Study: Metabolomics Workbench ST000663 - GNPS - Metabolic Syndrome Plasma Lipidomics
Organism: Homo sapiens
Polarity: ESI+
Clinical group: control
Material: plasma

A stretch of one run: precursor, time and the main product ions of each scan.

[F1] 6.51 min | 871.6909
184.075, 11.4; 784.583, 100.0; 871.688, 2.8

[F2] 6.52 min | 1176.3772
184.073, 11.3; 734.569, 2.9; 735.567, 2.7; 742.576, 7.2; 758.572, 6.3; 759.569, 3.5; 759.592, 2.3; 766.574, 35.5; 767.578, 31.3; 768.583, 7.3; 772.585, 6.7; 784.586, 100.0; 785.589, 20.7; 786.603, 4.6; 792.590, 2.1; 808.586, 7.4; 809.577, 4.1; 810.595, 4.0

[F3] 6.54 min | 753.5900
146.980, 0.8; 184.075, 3.9; 478.324, 0.8; 570.524, 16.8; 580.530, 0.7; 601.519, 1.4; 694.515, 29.2; 731.600, 2.1; 734.576, 2.3; 742.563, 1.0; 742.577, 1.0; 751.202, 0.8; 753.582, 100.0

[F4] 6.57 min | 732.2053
125.000, 3.6; 184.073, 100.0; 713.595, 3.0

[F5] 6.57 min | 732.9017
125.000, 4.7; 184.073, 100.0; 185.076, 30.9; 714.597, 8.0; 730.251, 3.9

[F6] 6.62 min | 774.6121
184.073, 100.0; 185.076, 21.3; 186.077, 9.4; 385.272, 72.9; 390.276, 32.4; 508.284, 4.5; 633.522, 23.0; 760.584, 6.9; 761.588, 8.5; 762.590, 6.2; 768.584, 4.9; 769.593, 9.3; 770.594, 7.9; 772.105, 4.3; 772.587, 4.4

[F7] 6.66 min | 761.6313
86.098, 3.4; 125.000, 7.8; 184.074, 100.0; 184.962, 2.7; 185.076, 38.8; 496.340, 2.3; 497.343, 2.9; 759.143, 13.5

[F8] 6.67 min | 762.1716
86.098, 2.9; 125.001, 6.5; 184.074, 100.0; 185.077, 26.7; 759.143, 4.4

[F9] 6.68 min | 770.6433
125.000, 2.1; 184.074, 100.0; 185.077, 18.1; 186.078, 6.8; 760.585, 44.1; 761.588, 82.7; 762.592, 69.3; 763.594, 22.0; 768.131, 3.0

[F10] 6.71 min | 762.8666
86.098, 2.7; 125.000, 6.3; 184.073, 100.0; 185.076, 55.2; 186.078, 28.1; 760.141, 11.8

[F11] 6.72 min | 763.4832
125.000, 4.3; 184.073, 100.0; 185.076, 36.3; 186.078, 20.4; 760.582, 2.9

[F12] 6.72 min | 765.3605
86.100, 2.3; 124.998, 2.3; 184.072, 78.9; 184.093, 4.0; 185.075, 34.0; 186.077, 36.7; 187.080, 15.4; 188.084, 7.1; 328.309, 3.4; 578.529, 6.0; 579.533, 47.1; 580.537, 100.0; 610.516, 3.1; 752.528, 5.1; 760.550, 8.0; 760.579, 21.8; 761.594, 44.8; 762.596, 31.9; 763.600, 14.4

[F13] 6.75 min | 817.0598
125.001, 3.0; 184.073, 36.5; 185.082, 2.8; 367.192, 2.6; 478.325, 8.0; 504.349, 7.1; 506.360, 6.3; 550.331, 12.7; 631.567, 3.1; 633.520, 5.0; 651.532, 3.4; 688.447, 5.0; 757.521, 31.9; 758.573, 7.2; 758.602, 3.2; 760.559, 4.4; 780.593, 4.5; 781.594, 5.9; 782.574, 5.6; 798.593, 4.9; 798.651, 2.7; 817.071, 100.0

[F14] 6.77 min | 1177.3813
184.073, 11.7; 748.598, 2.1; 758.603, 3.5; 760.584, 100.0; 761.589, 15.0; 772.624, 2.5; 782.572, 4.3; 783.569, 2.4; 786.599, 12.7; 787.594, 3.7; 788.603, 2.3; 798.595, 7.6; 799.607, 3.7; 808.577, 5.8; 810.603, 5.5; 811.610, 2.6; 834.600, 47.7; 835.617, 3.5; 1177.371, 24.5

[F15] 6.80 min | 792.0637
124.998, 4.1; 184.073, 100.0; 185.074, 11.2; 186.079, 14.3; 187.091, 3.8; 502.334, 5.2; 506.356, 4.7; 603.529, 8.5; 606.553, 51.5; 732.501, 4.7; 756.581, 12.4; 760.590, 7.6; 761.615, 5.7; 780.588, 14.5; 786.598, 72.4; 786.625, 4.9; 786.640, 3.2; 787.588, 2.9; 788.594, 2.9

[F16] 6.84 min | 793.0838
184.073, 24.8; 651.533, 100.0; 652.535, 4.3; 758.559, 4.1; 782.573, 3.0; 786.608, 5.8; 787.613, 3.2

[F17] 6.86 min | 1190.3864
184.074, 12.7; 625.514, 4.0; 748.586, 6.6; 749.505, 3.1; 749.538, 6.3; 758.581, 3.8; 760.583, 11.0; 771.609, 7.4; 772.616, 6.4; 773.604, 5.0; 774.593, 14.1; 783.627, 3.9; 784.577, 3.9; 784.625, 5.4; 786.601, 100.0; 787.601, 27.0; 788.605, 10.5; 808.580, 62.1; 809.594, 4.5; 810.598, 38.7; 811.599, 4.8; 1190.373, 40.5

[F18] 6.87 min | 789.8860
125.000, 3.2; 184.074, 100.0; 185.077, 43.8; 186.078, 32.7; 187.081, 3.9; 787.070, 7.3

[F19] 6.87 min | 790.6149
184.074, 13.0; 185.077, 6.3; 186.079, 6.2; 187.081, 1.3; 605.543, 1.3; 605.566, 0.9; 790.613, 100.0

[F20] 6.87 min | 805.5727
184.073, 9.2; 185.079, 1.9; 186.076, 1.0; 443.241, 2.5; 502.331, 22.7; 504.337, 1.6; 506.359, 14.5; 506.393, 0.5; 603.531, 2.9; 603.558, 1.8; 605.204, 5.6; 620.557, 1.8; 663.439, 7.8; 757.618, 2.6; 782.569, 0.7; 782.593, 2.7; 786.592, 1.6; 786.615, 1.0; 787.606, 5.7; 788.616, 2.0; 789.603, 2.0; 805.573, 100.0

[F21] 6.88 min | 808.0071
184.073, 40.4; 185.076, 3.2; 786.599, 100.0; 787.603, 93.0; 788.607, 2.9

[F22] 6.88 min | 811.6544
86.098, 2.6; 125.000, 5.6; 184.074, 100.0; 185.076, 35.7; 524.371, 2.1; 525.375, 2.2; 808.994, 13.6

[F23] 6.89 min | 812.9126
125.000, 4.9; 184.073, 100.0; 185.076, 37.3; 186.078, 15.1; 809.995, 10.0

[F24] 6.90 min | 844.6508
184.073, 16.1; 786.598, 100.0

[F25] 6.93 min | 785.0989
125.000, 3.0; 184.073, 100.0; 185.076, 8.6; 783.574, 2.9

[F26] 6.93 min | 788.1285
86.098, 2.8; 125.000, 6.4; 184.074, 100.0; 185.076, 24.7; 785.075, 5.6

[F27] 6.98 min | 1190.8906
184.073, 11.0; 747.605, 2.5; 774.601, 37.6; 775.604, 18.3; 776.606, 2.2; 786.600, 100.0; 787.603, 51.1; 788.607, 4.4; 808.583, 25.5; 809.585, 11.9; 810.594, 4.4; 811.608, 2.8; 812.613, 6.6; 813.620, 2.5; 836.617, 2.2; 1190.880, 44.8

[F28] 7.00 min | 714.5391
135.119, 3.4; 293.297, 2.5; 337.272, 78.3; 378.275, 54.4; 551.512, 6.9; 573.509, 6.9; 573.529, 11.4; 579.521, 15.9; 599.515, 3.6; 696.572, 5.8; 714.538, 100.0

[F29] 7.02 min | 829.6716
125.001, 0.6; 184.073, 27.8; 769.596, 1.8; 771.619, 1.9; 771.656, 0.7; 811.592, 0.7; 812.612, 10.6; 813.603, 0.6; 814.646, 0.7; 826.990, 0.9; 829.679, 100.0

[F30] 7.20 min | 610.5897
59.064, 15.3; 264.266, 4.4; 312.260, 1.2; 313.268, 3.6; 337.268, 5.0; 338.285, 9.4; 534.517, 17.4; 574.513, 1.6; 575.494, 27.1; 575.540, 3.3; 610.588, 100.0
